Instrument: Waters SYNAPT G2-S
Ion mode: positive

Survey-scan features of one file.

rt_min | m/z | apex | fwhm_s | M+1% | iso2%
8.02 | 652.414 | 8.2e2 | 23 | - | -
8.02 | 240.270 | 7.7e2 | 12 | - | -
8.02 | 746.548 | 7.4e2 | 13 | - | -
8.02 | 229.217 | 7.3e2 | 28 | - | -
8.02 | 362.307 | 6.5e2 | 9 | - | -
8.02 | 397.338 | 6.4e2 | 19 | - | -
8.02 | 342.962 | 6.3e2 | 17 | - | -
8.02 | 761.547 | 6.2e2 | 10 | - | -
8.02 | 358.266 | 5.4e2 | 5 | - | -
8.02 | 149.046 | 5.2e2 | 5 | - | -
8.02 | 212.979 | 4.5e2 | 9 | - | -
8.03 | 681.420 | 1.2e3 | 26 | - | -
8.03 | 418.802 | 9.9e2 | 25 | - | -
8.03 | 208.034 | 8.5e2 | 39 | - | -
8.03 | 491.156 | 7.8e2 | 23 | - | -
8.03 | 676.497 | 6.2e2 | 5 | - | -
8.03 | 149.954 | 4.5e2 | 12 | - | -
8.05 | 570.425 | 1.1e3 | 13 | - | -
8.05 | 530.416 | 1.1e3 | 10 | - | -
8.05 | 396.273 | 9.2e2 | 61 | - | -
8.05 | 544.391 | 7.7e2 | 4 | - | -
8.05 | 797.529 | 7.3e2 | 9 | - | -
8.05 | 270.281 | 6.9e2 | 11 | - | -
8.05 | 544.346 | 6.0e2 | 7 | - | -
8.05 | 857.528 | 5.7e2 | 16 | - | -
8.07 | 725.543 | 1.2e3 | 26 | 60 | -
8.07 | 1157.706 | 1.2e3 | 12 | - | -
8.07 | 588.371 | 9.2e2 | 16 | - | -
8.07 | 938.576 | 7.8e2 | 13 | - | -
8.07 | 709.472 | 7.5e2 | 15 | - | -
8.07 | 248.202 | 6.9e2 | 34 | - | -
8.08 | 574.444 | 1.1e3 | 29 | - | -
8.08 | 526.415 | 9.8e2 | 9 | - | -
8.08 | 551.346 | 8.9e2 | 14 | - | -
8.08 | 506.318 | 7.9e2 | 17 | - | -
8.08 | 279.280 | 7.4e2 | 10 | - | -
8.10 | 725.447 | 1.2e3 | 17 | - | -
8.10 | 499.314 | 1.2e3 | 14 | - | -
8.10 | 280.247 | 9.7e2 | 9 | - | -
8.10 | 221.191 | 9.5e2 | 49 | - | -
8.10 | 907.683 | 6.6e2 | 17 | - | -
8.10 | 629.388 | 5.9e2 | 10 | - | -
8.13 | 265.257 | 1.2e3 | 17 | - | -
8.13 | 760.545 | 1.2e3 | 12 | - | -
8.13 | 383.072 | 8.8e2 | 64 | - | -
8.13 | 732.450 | 8.2e2 | 10 | - | -
8.13 | 682.426 | 7.8e2 | 19 | - | -
8.13 | 920.555 | 7.7e2 | 9 | - | -
8.13 | 137.009 | 7.6e2 | 9 | - | -
8.13 | 534.827 | 6.5e2 | 9 | - | -
8.13 | 591.404 | 6.1e2 | 11 | - | -
8.13 | 415.142 | 6.1e2 | 12 | - | -
8.13 | 505.210 | 5.9e2 | 18 | - | -
8.13 | 221.084 | 5.8e2 | 8 | - | -
8.13 | 329.946 | 5.1e2 | 6 | - | -
8.15 | 239.150 | 1.2e3 | 51 | - | -
8.15 | 577.397 | 1.1e3 | 17 | - | -
8.15 | 151.097 | 1.0e3 | 33 | - | -
8.15 | 415.038 | 8.1e2 | 14 | - | -
8.15 | 331.341 | 8.0e2 | 25 | - | -
8.15 | 285.044 | 7.2e2 | 24 | - | -
8.16 | 417.263 | 9.8e2 | 30 | - | -
8.16 | 283.176 | 8.5e2 | 49 | - | -
8.16 | 608.387 | 7.7e2 | 24 | - | -
8.16 | 614.451 | 5.7e2 | 11 | - | -
8.16 | 896.647 | 5.4e2 | 14 | - | -
8.16 | 348.328 | 4.8e2 | 6 | - | -
8.16 | 303.951 | 4.4e2 | 10 | - | -
8.16 | 337.324 | 3.9e2 | 9 | - | -
8.18 | 820.577 | 7.1e2 | 10 | - | -
8.18 | 737.467 | 5.7e2 | 5 | - | -
8.20 | 673.416 | 8.4e2 | 17 | - | -
8.20 | 738.478 | 5.3e2 | 9 | - | -
8.22 | 818.586 | 1.2e3 | 24 | - | -
8.22 | 447.823 | 1.2e3 | 21 | - | -
8.22 | 717.444 | 1.2e3 | 22 | - | -
8.22 | 723.487 | 8.3e2 | 7 | - | -
8.22 | 346.334 | 8.1e2 | 7 | - | -
8.22 | 416.981 | 8.0e2 | 72 | - | -
8.22 | 305.258 | 8.0e2 | 7 | - | -
8.22 | 610.930 | 6.6e2 | 10 | - | -
8.22 | 666.395 | 6.0e2 | 8 | - | -
8.22 | 344.320 | 4.5e2 | 8 | - | -
8.23 | 627.435 | 1.0e3 | 12 | - | -
8.23 | 702.524 | 1.0e3 | 11 | - | -
8.23 | 693.433 | 9.1e2 | 7 | - | -
8.23 | 686.471 | 8.5e2 | 13 | - | -
8.23 | 683.431 | 7.8e2 | 5 | - | -
8.23 | 504.365 | 5.7e2 | 7 | - | -
8.23 | 777.474 | 5.6e2 | 6 | - | -
8.25 | 368.239 | 6.4e2 | 9 | - | -
8.25 | 618.393 | 6.3e2 | 10 | - | -
8.27 | 255.233 | 1.1e3 | 37 | - | -
8.27 | 254.249 | 9.5e2 | 62 | - | -
8.27 | 531.906 | 8.4e2 | 29 | - | -
8.27 | 240.269 | 7.5e2 | 7 | - | -
8.27 | 832.602 | 7.5e2 | 16 | - | -
8.27 | 357.358 | 6.7e2 | 12 | - | -
8.27 | 513.862 | 5.8e2 | 11 | - | -
8.27 | 735.425 | 4.1e2 | 9 | - | -
8.28 | 540.910 | 1.1e3 | 90 | - | -
8.28 | 425.810 | 9.5e2 | 20 | - | -
8.28 | 411.354 | 8.7e2 | 20 | - | -
8.28 | 1026.718 | 8.1e2 | 12 | - | -
8.28 | 384.348 | 7.9e2 | 47 | - | -
8.30 | 610.429 | 1.2e3 | 6 | - | -
8.30 | 469.836 | 1.1e3 | 26 | - | -
8.30 | 569.426 | 9.9e2 | 23 | - | -
8.30 | 819.588 | 9.8e2 | 22 | - | -
8.30 | 632.468 | 9.6e2 | 7 | - | -
8.30 | 591.414 | 7.5e2 | 7 | - | -
8.30 | 311.167 | 7.3e2 | 62 | - | -
8.30 | 545.383 | 6.3e2 | 9 | - | -
8.30 | 395.213 | 6.0e2 | 10 | - | -
8.30 | 701.509 | 5.8e2 | 9 | - | -
8.30 | 307.266 | 5.2e2 | 7 | - | -
8.32 | 906.685 | 1.2e3 | 10 | - | -
8.32 | 456.336 | 1.1e3 | 24 | - | -
8.32 | 790.586 | 8.6e2 | 13 | - | -
8.32 | 745.545 | 8.5e2 | 20 | - | -
8.32 | 544.891 | 8.2e2 | 10 | - | -
8.32 | 732.447 | 7.4e2 | 7 | - | -
8.32 | 476.309 | 5.9e2 | 6 | - | -
8.32 | 123.965 | 5.5e2 | 11 | - | -
8.34 | 478.963 | 1.1e3 | 106 | - | -
8.34 | 149.046 | 8.5e2 | 15 | - | -
8.34 | 394.211 | 6.8e2 | 6 | - | -
8.34 | 1061.799 | 6.4e2 | 15 | - | -
8.34 | 278.214 | 5.6e2 | 14 | - | -
8.35 | 350.300 | 1.2e3 | 32 | - | -
8.35 | 688.499 | 1.1e3 | 17 | - | -
8.35 | 352.195 | 1.1e3 | 46 | - | -
8.35 | 482.375 | 9.8e2 | 12 | - | -
8.35 | 557.422 | 7.3e2 | 10 | - | -
8.35 | 834.622 | 7.2e2 | 11 | - | -
8.35 | 312.328 | 5.4e2 | 9 | - | -
8.37 | 746.550 | 1.1e3 | 9 | - | -
8.37 | 854.586 | 1.0e3 | 25 | - | -
8.37 | 491.144 | 9.2e2 | 31 | - | -
8.37 | 797.601 | 9.2e2 | 29 | - | -
8.37 | 964.717 | 9.0e2 | 9 | - | -
8.37 | 871.543 | 7.0e2 | 5 | - | -
8.37 | 519.100 | 6.0e2 | 5 | - | -
8.37 | 896.641 | 5.8e2 | 11 | - | -
8.37 | 537.951 | 4.7e2 | 20 | - | -
8.39 | 577.327 | 1.1e3 | 8 | - | -
8.39 | 783.493 | 8.3e2 | 16 | - | -
8.39 | 145.123 | 7.9e2 | 28 | - | -
8.39 | 827.516 | 6.9e2 | 18 | - | -
8.39 | 898.615 | 6.7e2 | 12 | - | -
8.39 | 768.525 | 6.5e2 | 27 | - | -
8.39 | 243.233 | 5.8e2 | 14 | - | -
8.39 | 549.918 | 5.4e2 | 16 | - | -
8.39 | 657.481 | 5.3e2 | 9 | - | -
8.40 | 596.374 | 1.2e3 | 15 | - | -
8.40 | 764.565 | 1.1e3 | 29 | - | -
8.40 | 387.252 | 9.1e2 | 18 | - | -
8.40 | 520.334 | 8.5e2 | 16 | - | -
8.42 | 739.463 | 1.0e3 | 28 | - | -
8.42 | 372.283 | 9.4e2 | 8 | - | -
8.42 | 321.242 | 8.5e2 | 14 | - | -
8.42 | 730.570 | 6.9e2 | 10 | - | -
8.42 | 326.307 | 5.3e2 | 14 | - | -
8.44 | 404.954 | 7.6e2 | 63 | - | -
8.44 | 342.020 | 7.0e2 | 15 | - | -
8.44 | 877.632 | 6.9e2 | 12 | - | -
8.44 | 343.225 | 6.1e2 | 13 | - | -
8.44 | 311.062 | 5.6e2 | 8 | - | -
8.44 | 599.437 | 5.2e2 | 14 | - | -
8.47 | 810.559 | 1.1e3 | 24 | - | -
8.47 | 483.371 | 1.1e3 | 18 | - | -
8.47 | 450.379 | 1.0e3 | 10 | - | -
8.47 | 305.256 | 9.8e2 | 11 | - | -
8.47 | 239.238 | 9.0e2 | 18 | - | -
8.47 | 398.364 | 8.7e2 | 44 | - | -
8.47 | 1056.797 | 7.6e2 | 45 | - | -
8.47 | 270.280 | 7.4e2 | 13 | - | -
8.47 | 791.596 | 6.9e2 | 8 | - | -
8.47 | 431.391 | 6.9e2 | 8 | - | -
8.47 | 433.351 | 6.6e2 | 12 | - | -
8.47 | 680.433 | 6.2e2 | 12 | - | -
8.47 | 342.962 | 6.0e2 | 8 | - | -
8.47 | 430.996 | 4.7e2 | 13 | - | -
8.48 | 431.179 | 6.2e2 | 9 | - | -
8.48 | 529.336 | 5.5e2 | 6 | - | -
8.50 | 307.312 | 9.4e2 | 47 | - | -
8.50 | 964.725 | 9.0e2 | 5 | - | -
8.50 | 817.616 | 8.0e2 | 9 | - | -
8.50 | 802.552 | 4.7e2 | 10 | - | -
8.50 | 538.936 | 4.4e2 | 7 | - | -
8.52 | 313.216 | 8.7e2 | 49 | - | -
8.52 | 1000.710 | 7.6e2 | 12 | - | -
8.52 | 424.317 | 6.8e2 | 6 | - | -
8.52 | 711.445 | 6.7e2 | 11 | - | -
8.52 | 592.434 | 6.6e2 | 6 | - | -
8.52 | 412.379 | 6.0e2 | 27 | - | -
8.52 | 427.961 | 5.7e2 | 14 | - | -
8.54 | 369.431 | 1.0e3 | 10 | - | -
8.54 | 890.643 | 8.2e2 | 20 | 90 | 70
8.54 | 793.499 | 7.8e2 | 10 | - | -
8.54 | 269.248 | 7.8e2 | 9 | - | -
8.54 | 382.239 | 6.5e2 | 16 | - | -
8.55 | 341.107 | 1.2e3 | 25 | - | -
8.55 | 507.331 | 1.2e3 | 12 | - | -
8.55 | 733.454 | 9.0e2 | 13 | - | -
8.55 | 285.044 | 8.9e2 | 14 | - | -
8.55 | 491.157 | 8.4e2 | 7 | - | -
8.55 | 414.324 | 8.2e2 | 14 | - | -
8.55 | 936.561 | 7.1e2 | 22 | - | -
8.55 | 667.555 | 6.7e2 | 17 | - | -
8.55 | 501.194 | 6.7e2 | 8 | - | -
8.55 | 451.362 | 5.8e2 | 8 | - | -
8.55 | 818.610 | 5.8e2 | 8 | - | -
8.55 | 561.361 | 4.9e2 | 7 | - | -
8.57 | 578.446 | 6.6e2 | 10 | - | -
8.57 | 105.071 | 6.2e2 | 14 | - | -
8.57 | 534.392 | 6.2e2 | 12 | - | -
8.57 | 1024.633 | 5.8e2 | 8 | - | -
8.57 | 476.993 | 5.6e2 | 6 | - | -
8.57 | 854.561 | 4.5e2 | 15 | - | -
8.59 | 415.039 | 9.6e2 | 11 | - | -
8.59 | 688.508 | 9.6e2 | 17 | - | -
8.59 | 438.342 | 9.2e2 | 7 | - | -
8.59 | 689.431 | 8.2e2 | 16 | - | -
8.59 | 270.297 | 8.0e2 | 9 | - | -
8.59 | 483.410 | 7.6e2 | 11 | - | -
8.59 | 299.060 | 7.1e2 | 24 | - | -
8.59 | 172.997 | 6.9e2 | 20 | - | -
8.59 | 642.456 | 6.2e2 | 8 | - | -
8.59 | 961.751 | 5.8e2 | 8 | - | -
8.59 | 535.972 | 5.4e2 | 11 | - | -
8.60 | 554.432 | 9.2e2 | 19 | - | -
8.60 | 822.516 | 8.6e2 | 20 | - | -
8.60 | 371.063 | 8.0e2 | 20 | - | -
8.60 | 643.456 | 7.1e2 | 15 | - | -
8.60 | 879.643 | 6.6e2 | 7 | - | -
8.60 | 1068.653 | 5.9e2 | 11 | - | -
8.62 | 319.318 | 1.0e3 | 60 | - | -
8.62 | 424.307 | 6.8e2 | 13 | - | -
8.62 | 445.170 | 6.8e2 | 25 | - | -
8.62 | 202.006 | 6.0e2 | 18 | - | -
8.62 | 1040.774 | 5.8e2 | 6 | - | -
8.62 | 492.366 | 5.8e2 | 11 | - | -
8.64 | 869.659 | 1.1e3 | 34 | 70 | -
8.64 | 571.453 | 9.9e2 | 9 | - | -
8.64 | 1050.754 | 8.7e2 | 21 | - | -
8.64 | 461.201 | 5.9e2 | 15 | - | -
8.64 | 342.019 | 5.9e2 | 13 | - | -
8.64 | 848.628 | 5.9e2 | 7 | - | -
8.66 | 403.966 | 9.8e2 | 102 | - | -
8.66 | 348.290 | 7.2e2 | 15 | - | -
8.66 | 973.513 | 6.0e2 | 7 | - | -
8.66 | 306.280 | 6.0e2 | 16 | - | -
8.66 | 1053.801 | 5.2e2 | 8 | - | -
8.67 | 428.375 | 1.1e3 | 12 | - | -
8.67 | 763.588 | 1.0e3 | 19 | - | -
8.67 | 835.632 | 9.8e2 | 31 | - | -
8.67 | 607.435 | 8.9e2 | 6 | - | -
8.67 | 860.597 | 8.7e2 | 12 | - | -
8.67 | 306.245 | 8.7e2 | 55 | - | -
8.67 | 263.238 | 8.2e2 | 17 | - | -
8.67 | 280.265 | 7.7e2 | 31 | - | -
8.67 | 935.674 | 7.6e2 | 23 | - | -
8.67 | 904.621 | 7.4e2 | 13 | - | -
8.67 | 578.435 | 7.3e2 | 11 | - | -
8.67 | 1034.790 | 7.1e2 | 6 | - | -
8.67 | 628.466 | 6.4e2 | 6 | - | -
8.67 | 1023.770 | 6.3e2 | 18 | - | -
8.67 | 557.412 | 5.9e2 | 12 | - | -
8.67 | 385.286 | 5.6e2 | 9 | - | -
8.69 | 820.600 | 8.7e2 | 9 | - | -
8.69 | 738.482 | 7.6e2 | 32 | - | -
8.69 | 636.461 | 7.4e2 | 7 | - | -
8.69 | 334.276 | 5.5e2 | 10 | - | -
8.71 | 385.380 | 9.7e2 | 22 | - | -
8.71 | 353.355 | 6.5e2 | 11 | - | -
8.71 | 1051.772 | 6.4e2 | 8 | - | -
8.71 | 701.502 | 6.2e2 | 13 | - | -
8.71 | 711.457 | 6.2e2 | 6 | - | -
8.71 | 949.685 | 5.4e2 | 7 | - | -
8.72 | 688.423 | 1.1e3 | 21 | - | -
8.72 | 1081.808 | 9.4e2 | 26 | - | -
8.72 | 784.508 | 6.8e2 | 9 | - | -
8.72 | 594.939 | 5.6e2 | 11 | - | -
8.72 | 890.660 | 5.5e2 | 9 | - | -
8.74 | 957.687 | 7.1e2 | 10 | - | -
8.76 | 311.096 | 1.2e3 | 27 | - | -
8.76 | 686.509 | 8.6e2 | 8 | - | -
8.76 | 487.362 | 8.4e2 | 12 | - | -
8.76 | 805.494 | 6.8e2 | 4 | - | -
8.76 | 1037.782 | 5.4e2 | 9 | - | -
8.78 | 747.568 | 1.1e3 | 20 | - | -
8.78 | 367.994 | 8.6e2 | 41 | - | -
8.78 | 483.391 | 8.1e2 | 9 | - | -
8.78 | 505.409 | 7.1e2 | 33 | - | -
8.78 | 884.614 | 6.4e2 | 8 | - | -
8.80 | 536.953 | 1.2e3 | 80 | 48 | -
8.80 | 491.157 | 1.0e3 | 12 | - | -
8.80 | 283.032 | 8.6e2 | 34 | - | -
8.80 | 767.524 | 8.4e2 | 11 | - | -
8.80 | 225.007 | 7.9e2 | 47 | - | -
8.80 | 684.549 | 6.9e2 | 12 | - | -
8.80 | 419.366 | 6.5e2 | 14 | - | -
8.80 | 459.222 | 6.2e2 | 14 | - | -
8.80 | 1060.754 | 5.6e2 | 10 | - | -
8.82 | 635.428 | 8.3e2 | 12 | - | -
8.82 | 509.169 | 7.8e2 | 27 | - | -
8.82 | 760.564 | 7.0e2 | 11 | - | -
8.82 | 541.406 | 6.8e2 | 8 | - | -
8.82 | 1062.790 | 6.6e2 | 15 | - | -
8.82 | 313.075 | 6.6e2 | 15 | - | -
8.82 | 347.350 | 5.8e2 | 22 | - | -
8.82 | 598.465 | 5.6e2 | 8 | - | -
8.84 | 462.936 | 1.1e3 | 50 | - | -
8.84 | 567.333 | 9.4e2 | 43 | - | -
8.84 | 1034.772 | 7.2e2 | 12 | - | -
8.84 | 121.102 | 6.1e2 | 32 | - | -
8.84 | 268.000 | 5.8e2 | 14 | - | -
8.84 | 603.422 | 5.7e2 | 8 | - | -
8.86 | 465.379 | 1.2e3 | 25 | - | -
8.86 | 563.413 | 1.2e3 | 20 | - | -
8.86 | 595.498 | 8.7e2 | 9 | - | -
8.86 | 918.640 | 8.3e2 | 13 | - | -
8.86 | 1053.794 | 7.1e2 | 26 | - | -
8.87 | 531.405 | 1.2e3 | 82 | - | -
8.87 | 145.123 | 9.3e2 | 17 | - | -
8.87 | 490.287 | 9.1e2 | 27 | - | -
8.87 | 759.546 | 8.5e2 | 7 | - | -
8.87 | 796.523 | 8.5e2 | 8 | - | -
8.87 | 139.112 | 7.5e2 | 21 | - | -
8.87 | 376.322 | 6.0e2 | 16 | - | -
8.87 | 768.550 | 5.9e2 | 7 | - | -
8.89 | 659.502 | 1.1e3 | 16 | - | -
8.89 | 427.306 | 1.1e3 | 15 | - | -
8.89 | 1034.791 | 1.0e3 | 7 | - | -
8.89 | 491.431 | 9.8e2 | 9 | - | -
8.89 | 1010.774 | 6.7e2 | 10 | - | -
8.91 | 942.717 | 9.6e2 | 16 | - | -
8.91 | 267.268 | 6.2e2 | 5 | - | -
8.91 | 427.960 | 6.0e2 | 26 | - | -
8.92 | 962.744 | 1.0e3 | 18 | - | -
8.92 | 607.459 | 9.6e2 | 11 | - | -
8.92 | 687.492 | 9.1e2 | 25 | - | -
8.92 | 266.256 | 8.4e2 | 15 | - | -
8.92 | 694.507 | 8.3e2 | 6 | - | -
8.92 | 414.432 | 8.3e2 | 12 | - | -
8.92 | 717.459 | 7.9e2 | 10 | - | -
8.92 | 172.996 | 7.8e2 | 12 | - | -
8.94 | 338.343 | 9.9e2 | 17 | - | -
8.94 | 1051.791 | 9.1e2 | 21 | - | -
8.94 | 818.610 | 7.6e2 | 4 | - | -
8.94 | 695.019 | 7.2e2 | 4 | - | -
8.94 | 748.485 | 6.6e2 | 8 | - | -
8.96 | 401.986 | 1.1e3 | 74 | - | -
8.96 | 864.564 | 9.2e2 | 15 | - | -
8.96 | 462.933 | 9.0e2 | 11 | - | -
8.96 | 810.668 | 8.9e2 | 19 | - | -
8.96 | 348.291 | 8.6e2 | 15 | - | -
8.96 | 594.938 | 8.1e2 | 21 | - | -
8.96 | 372.349 | 7.8e2 | 10 | - | -
8.96 | 461.953 | 7.7e2 | 63 | - | -
8.96 | 539.271 | 7.0e2 | 8 | - | -
8.96 | 386.400 | 6.9e2 | 12 | - | -
8.98 | 435.373 | 9.0e2 | 8 | - | -
8.98 | 1138.841 | 8.6e2 | 19 | - | -
8.98 | 612.504 | 7.7e2 | 15 | - | -
8.98 | 321.261 | 7.6e2 | 11 | - | -
8.98 | 610.527 | 6.7e2 | 14 | - | -
8.99 | 744.581 | 8.2e2 | 11 | - | -
8.99 | 631.493 | 7.9e2 | 9 | - | -
8.99 | 402.410 | 7.3e2 | 9 | - | -
8.99 | 711.451 | 6.7e2 | 16 | - | -
9.01 | 268.301 | 1.2e3 | 4 | - | -
9.01 | 315.254 | 1.2e3 | 32 | - | -
9.01 | 290.248 | 1.0e3 | 33 | - | -
9.01 | 733.500 | 1.0e3 | 10 | - | -
9.01 | 679.496 | 9.9e2 | 17 | 69 | -
9.01 | 855.563 | 9.7e2 | 39 | - | -
9.01 | 654.486 | 7.3e2 | 9 | - | -
9.01 | 725.525 | 7.0e2 | 8 | - | -
9.01 | 792.511 | 6.8e2 | 19 | - | -
9.03 | 524.441 | 1.0e3 | 7 | - | -
9.03 | 362.307 | 7.3e2 | 24 | - | -
9.03 | 724.528 | 6.5e2 | 7 | - | -
9.03 | 1024.776 | 6.3e2 | 9 | - | -
9.03 | 290.285 | 5.7e2 | 9 | - | -
9.04 | 685.452 | 1.1e3 | 22 | - | -
9.04 | 463.395 | 9.6e2 | 9 | - | -
9.04 | 681.497 | 7.9e2 | 15 | - | -
9.04 | 557.426 | 7.7e2 | 14 | - | -
9.04 | 870.562 | 6.2e2 | 11 | - | -
9.06 | 1108.797 | 1.1e3 | 24 | - | -
9.06 | 595.489 | 1.0e3 | 13 | - | -
9.06 | 416.981 | 9.7e2 | 13 | - | -
9.06 | 674.454 | 9.6e2 | 5 | - | -
9.08 | 409.202 | 1.2e3 | 20 | - | -
9.08 | 675.482 | 1.2e3 | 6 | - | -
9.08 | 567.405 | 1.1e3 | 24 | - | -
9.08 | 820.538 | 9.3e2 | 15 | - | -
9.08 | 890.672 | 8.4e2 | 11 | - | -
